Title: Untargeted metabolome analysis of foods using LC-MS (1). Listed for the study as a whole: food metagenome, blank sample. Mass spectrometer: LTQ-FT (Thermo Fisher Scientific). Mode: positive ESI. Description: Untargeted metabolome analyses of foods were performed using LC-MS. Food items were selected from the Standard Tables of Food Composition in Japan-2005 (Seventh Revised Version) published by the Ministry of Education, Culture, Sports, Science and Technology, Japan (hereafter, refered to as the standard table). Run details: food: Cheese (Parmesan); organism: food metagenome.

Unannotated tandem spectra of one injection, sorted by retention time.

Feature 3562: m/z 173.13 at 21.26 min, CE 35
strong (>30%): 127.09 131.69 155.22
medium (5-30%): 116.85 152.12

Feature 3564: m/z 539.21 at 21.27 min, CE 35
strong (>30%): 318.07 521.16
medium (5-30%): 336.04 431.07
weak (<5%): 204.15 371.23 522.27

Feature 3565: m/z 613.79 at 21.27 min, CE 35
strong (>30%): 459.40 467.34 500.12 505.37 539.22 549.23 567.01 576.94 578.08 595.87
medium (5-30%): 275.38 529.19 574.52

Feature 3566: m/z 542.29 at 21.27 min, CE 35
strong (>30%): 254.24 453.26 506.95
medium (5-30%): 360.30 364.50 382.21 383.27 454.34
weak (<5%): 195.15 237.46 271.27 273.71 311.11 361.36 435.21 505.64 506.31 525.27

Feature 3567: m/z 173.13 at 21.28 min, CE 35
strong (>30%): 126.97 131.94 155.03
medium (5-30%): 94.96 116.02 137.12 145.08 149.86
weak (<5%): 58.91 59.81 99.00 115.07 142.86

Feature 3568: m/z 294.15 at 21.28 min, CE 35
strong (>30%): 129.08 276.14
medium (5-30%): 147.06 231.17 277.27

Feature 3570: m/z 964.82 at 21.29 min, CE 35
strong (>30%): 611.01 709.94 892.64 946.69
medium (5-30%): 837.20 923.78

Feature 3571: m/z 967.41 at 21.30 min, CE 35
strong (>30%): 445.96 543.05 560.32 931.10
medium (5-30%): 278.67 561.58 711.47 838.04

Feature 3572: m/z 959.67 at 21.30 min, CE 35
strong (>30%): 345.08 771.33 830.23

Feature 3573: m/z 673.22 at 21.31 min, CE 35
strong (>30%): 321.96 583.39 607.31 654.47
medium (5-30%): 498.30 541.15 608.59

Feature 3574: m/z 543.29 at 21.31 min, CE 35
strong (>30%): 254.20 453.45
medium (5-30%): 360.26 382.33 454.37 506.69
weak (<5%): 361.26 383.46 452.82 524.44 525.50

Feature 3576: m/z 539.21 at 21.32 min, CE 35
strong (>30%): 318.16 521.12
medium (5-30%): 430.94
weak (<5%): 204.07 227.93 335.88 481.08

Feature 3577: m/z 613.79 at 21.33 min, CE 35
strong (>30%): 311.16 479.43 500.57 567.35 570.07 571.26 576.99 595.70
medium (5-30%): 313.33 451.14 468.50 482.25 498.47 499.36 517.47 526.23 555.17

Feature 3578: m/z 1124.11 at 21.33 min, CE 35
strong (>30%): 811.39 890.32 1007.05 1106.31
medium (5-30%): 471.63 872.18 912.04

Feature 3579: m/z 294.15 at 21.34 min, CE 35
strong (>30%): 129.06 231.19 276.14 277.22
medium (5-30%): 147.07
weak (<5%): 84.02 258.19

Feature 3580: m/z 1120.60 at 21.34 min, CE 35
strong (>30%): 549.50 933.73

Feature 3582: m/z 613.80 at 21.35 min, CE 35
strong (>30%): 409.28 470.32 482.08 489.19 577.29
medium (5-30%): 227.06 246.75 263.00 377.46 448.50 462.35 575.05

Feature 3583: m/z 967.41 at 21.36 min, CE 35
strong (>30%): 300.72 401.06 746.55 785.44 930.97 948.57
medium (5-30%): 389.17 949.52

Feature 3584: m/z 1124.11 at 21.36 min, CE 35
strong (>30%): 370.85 1094.26

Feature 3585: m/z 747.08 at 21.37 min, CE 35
strong (>30%): 493.17 573.20 680.44 711.21 729.25
medium (5-30%): 242.30 543.68 617.60

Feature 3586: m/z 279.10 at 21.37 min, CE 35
strong (>30%): 150.05 261.07
medium (5-30%): 115.98 133.01 136.01 262.16
weak (<5%): 148.98 166.08 204.95 215.02 269.88

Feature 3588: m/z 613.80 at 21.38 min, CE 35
strong (>30%): 254.30 466.28 482.08 534.10 575.27 576.19 577.85 590.88
medium (5-30%): 255.26 508.42

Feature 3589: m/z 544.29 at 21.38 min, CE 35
strong (>30%): 399.28 528.45 529.48
medium (5-30%): 241.16 254.61 269.23 270.18 371.24 382.40 400.61 417.23 418.49 487.47
weak (<5%): 286.21 347.30 441.30 507.22 512.42

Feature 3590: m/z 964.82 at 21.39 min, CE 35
strong (>30%): 394.92 428.22 465.22 600.45 653.33 708.79 846.16 849.26 863.07 928.28 947.33
medium (5-30%): 901.39

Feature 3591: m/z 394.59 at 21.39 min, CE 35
strong (>30%): 172.88 330.32 348.11
medium (5-30%): 148.08 246.81 325.34 328.21 346.73 376.24

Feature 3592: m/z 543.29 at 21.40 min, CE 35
strong (>30%): 254.19
medium (5-30%): 255.13 269.16 417.37 455.01 506.96 508.99 528.25 529.48
weak (<5%): 195.21 196.23 256.52 263.07 324.35 382.22 511.50 527.08 535.87

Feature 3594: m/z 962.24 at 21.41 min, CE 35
strong (>30%): 554.58 643.67

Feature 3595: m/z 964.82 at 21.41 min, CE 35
strong (>30%): 297.96 731.05 754.21 856.31 892.31
medium (5-30%): 860.44 865.59

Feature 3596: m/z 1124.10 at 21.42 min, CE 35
strong (>30%): 688.03 848.71 1097.64
medium (5-30%): 445.81

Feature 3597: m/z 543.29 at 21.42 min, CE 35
strong (>30%): 254.12 506.81 529.42
medium (5-30%): 256.35 399.31 417.42 528.22
weak (<5%): 255.00 269.01 381.25 396.75 454.29 487.54 507.89 508.92 511.22 527.39 536.79

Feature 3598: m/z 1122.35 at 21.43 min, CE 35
strong (>30%): 990.29 1122.17
medium (5-30%): 777.94 831.40 890.28 891.25 965.94 1008.33 1062.07
weak (<5%): 878.26 1050.15

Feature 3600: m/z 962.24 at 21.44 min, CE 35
strong (>30%): 482.20 530.16 543.23 700.77 702.52 881.54
medium (5-30%): 344.10 758.55

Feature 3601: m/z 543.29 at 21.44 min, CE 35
strong (>30%): 254.19
medium (5-30%): 256.24 399.44 506.21 507.21 529.35
weak (<5%): 195.11 255.11 276.64 484.50 487.67 527.51 528.29

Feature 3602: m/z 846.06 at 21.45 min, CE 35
strong (>30%): 424.89 687.13 695.22 774.15
medium (5-30%): 394.59 450.25 528.28 548.82 609.12 610.66 698.28 771.29

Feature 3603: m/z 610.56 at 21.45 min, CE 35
strong (>30%): 245.68 355.11 445.34 456.39 463.57 546.12 564.28 566.46 592.37 601.41
medium (5-30%): 254.39 276.22 363.36 481.16 494.85 550.41 553.29 574.34

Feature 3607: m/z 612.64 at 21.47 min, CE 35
strong (>30%): 482.00 483.40 497.19 509.52 523.34 566.58
medium (5-30%): 227.64 576.31

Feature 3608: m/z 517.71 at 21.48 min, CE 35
strong (>30%): 141.37 303.34 385.07 389.82 458.28 496.37 499.86
medium (5-30%): 328.35 354.38

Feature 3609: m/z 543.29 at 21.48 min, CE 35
strong (>30%): 254.19 255.24 507.80
medium (5-30%): 411.85 454.42 498.15 506.51
weak (<5%): 168.27 195.08 195.93 366.01 383.33 452.50 472.46 482.00 525.25 526.27 528.53

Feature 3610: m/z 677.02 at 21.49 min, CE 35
strong (>30%): 473.26 492.35 523.98 530.31 639.46
medium (5-30%): 641.40

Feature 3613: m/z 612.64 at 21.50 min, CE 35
strong (>30%): 295.32 323.39 327.35 392.11 463.86 485.23 547.44 582.11 592.54 594.28 595.43
medium (5-30%): 291.20 331.96 567.23

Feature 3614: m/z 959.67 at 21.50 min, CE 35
strong (>30%): 515.76 630.42 657.35 900.87 922.58

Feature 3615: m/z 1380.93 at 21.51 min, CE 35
strong (>30%): 741.46 1003.91

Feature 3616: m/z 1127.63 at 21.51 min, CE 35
strong (>30%): 399.65

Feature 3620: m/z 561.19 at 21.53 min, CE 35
strong (>30%): 340.14 543.32
medium (5-30%): 358.33 471.29 489.30
weak (<5%): 250.08 268.10 351.18 352.42 400.40 453.09 460.13 523.39 544.52

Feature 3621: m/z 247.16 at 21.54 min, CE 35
strong (>30%): 128.99 147.13 229.11
medium (5-30%): 130.09 230.17
weak (<5%): 175.09 187.09

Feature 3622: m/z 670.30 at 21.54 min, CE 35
strong (>30%): 422.39 453.31 550.37 559.79 564.27 581.00

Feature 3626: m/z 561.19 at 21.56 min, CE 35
strong (>30%): 543.35
medium (5-30%): 268.02 339.70 340.37 351.14 358.36 453.10 460.14 471.35 489.17 544.25
weak (<5%): 341.28 342.44 353.51 442.34

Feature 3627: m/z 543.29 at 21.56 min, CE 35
strong (>30%): 254.13 255.29 507.80
medium (5-30%): 196.19 312.08 339.43 507.12 508.53 533.04 535.05
weak (<5%): 183.08 195.01 361.52 364.06 412.19 439.15 480.10 488.36

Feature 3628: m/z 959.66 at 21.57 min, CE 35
strong (>30%): 743.37
medium (5-30%): 452.30

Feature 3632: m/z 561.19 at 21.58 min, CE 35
strong (>30%): 471.29 543.34
medium (5-30%): 244.32 340.21 341.28 460.27 472.14 501.37
weak (<5%): 194.43 369.10 385.22 396.80 428.46 453.06 456.15 489.22 533.90 544.35

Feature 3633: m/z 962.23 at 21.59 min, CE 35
strong (>30%): 320.53 387.82 482.32 708.54 944.80

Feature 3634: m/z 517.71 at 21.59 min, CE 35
strong (>30%): 254.19 284.49 331.17 449.49 471.31 480.04 482.15 499.30
medium (5-30%): 280.32 370.30 374.46 389.21 390.02 427.35 432.56 452.32 472.09 500.36

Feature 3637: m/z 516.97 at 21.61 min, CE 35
strong (>30%): 205.16 262.02 262.97 302.15 326.20 366.08 368.93 370.90 402.85 414.67 415.30 427.28 456.32 481.09 498.12 499.19 508.76
medium (5-30%): 343.38

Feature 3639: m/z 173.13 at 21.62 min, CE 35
strong (>30%): 131.92 155.05
medium (5-30%): 86.97 115.73 126.96 128.07 156.17 163.78
weak (<5%): 117.08 137.03 149.84

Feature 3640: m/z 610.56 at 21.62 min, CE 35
strong (>30%): 365.33 427.40 481.44 552.26 553.13 567.29 593.59
medium (5-30%): 231.06 254.20 315.03 391.33 406.07 520.27 550.18 564.41 571.82 574.04 592.34

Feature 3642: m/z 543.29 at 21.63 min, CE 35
strong (>30%): 254.14
medium (5-30%): 506.74
weak (<5%): 195.17 453.37 454.35 525.65

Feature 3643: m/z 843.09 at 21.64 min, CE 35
strong (>30%): 693.40 751.29 770.44 804.51 824.93 825.79
medium (5-30%): 713.10

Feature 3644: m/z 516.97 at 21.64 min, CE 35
strong (>30%): 254.33 370.10 409.63 426.34 499.22
medium (5-30%): 411.12

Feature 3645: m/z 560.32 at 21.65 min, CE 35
strong (>30%): 543.36
medium (5-30%): 340.23 358.31 453.29 460.35 471.21 489.31
weak (<5%): 244.05 250.13 351.24 429.32 442.68 462.42 522.05 542.33

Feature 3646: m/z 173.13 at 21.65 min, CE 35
strong (>30%): 131.85
medium (5-30%): 115.03 115.90 127.04 130.47 155.06 155.79
weak (<5%): 98.55 144.14

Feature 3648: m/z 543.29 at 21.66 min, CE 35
strong (>30%): 254.21
medium (5-30%): 372.33 505.96 506.83 534.39
weak (<5%): 371.42 419.33 502.69

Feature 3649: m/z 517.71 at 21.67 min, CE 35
strong (>30%): 254.09 417.34 444.51 481.13 499.35 500.25
medium (5-30%): 276.28 293.83 353.48 368.30 460.27

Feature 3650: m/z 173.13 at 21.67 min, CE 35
strong (>30%): 131.94
medium (5-30%): 70.10 99.92 116.06 126.92 154.81
weak (<5%): 91.09 110.91 117.18 130.09 142.91 144.93 156.22

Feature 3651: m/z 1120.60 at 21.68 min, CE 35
strong (>30%): 1012.19 1083.68
medium (5-30%): 947.56

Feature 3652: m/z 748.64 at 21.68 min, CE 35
strong (>30%): 411.31 494.96 499.91 602.77 637.06 711.74 730.42
medium (5-30%): 574.10

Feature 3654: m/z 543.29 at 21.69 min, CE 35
strong (>30%): 254.15
medium (5-30%): 453.35 506.55 507.20
weak (<5%): 462.79

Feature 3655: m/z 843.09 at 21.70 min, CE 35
strong (>30%): 672.19
medium (5-30%): 806.33 807.23

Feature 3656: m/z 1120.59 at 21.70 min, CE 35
strong (>30%): 712.91 990.10

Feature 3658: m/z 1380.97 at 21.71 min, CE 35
strong (>30%): 509.33 1350.05

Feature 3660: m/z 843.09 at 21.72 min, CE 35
strong (>30%): 593.46 639.18 714.11 727.32 799.51

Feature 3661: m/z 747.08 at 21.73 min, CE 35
strong (>30%): 438.25 543.98 618.96 627.24 716.90 729.22
medium (5-30%): 522.89 559.04 631.15 633.80 711.18

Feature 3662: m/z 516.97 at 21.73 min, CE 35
strong (>30%): 333.39 427.42 498.34 499.37
medium (5-30%): 264.26 313.29 316.32 325.96 371.24 387.15 388.24 458.81 465.48 481.14 494.40

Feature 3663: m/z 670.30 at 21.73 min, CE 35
strong (>30%): 648.68
medium (5-30%): 398.40 399.48 417.31 422.49 449.46 461.42 562.40 569.60 579.08 581.29 596.03 597.71 602.10 607.28 634.50 653.33

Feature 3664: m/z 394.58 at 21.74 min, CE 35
strong (>30%): 246.85 276.09 330.06 357.77 359.34 376.27
medium (5-30%): 116.21 147.73 234.38 237.31 263.02 278.91 332.39 377.27
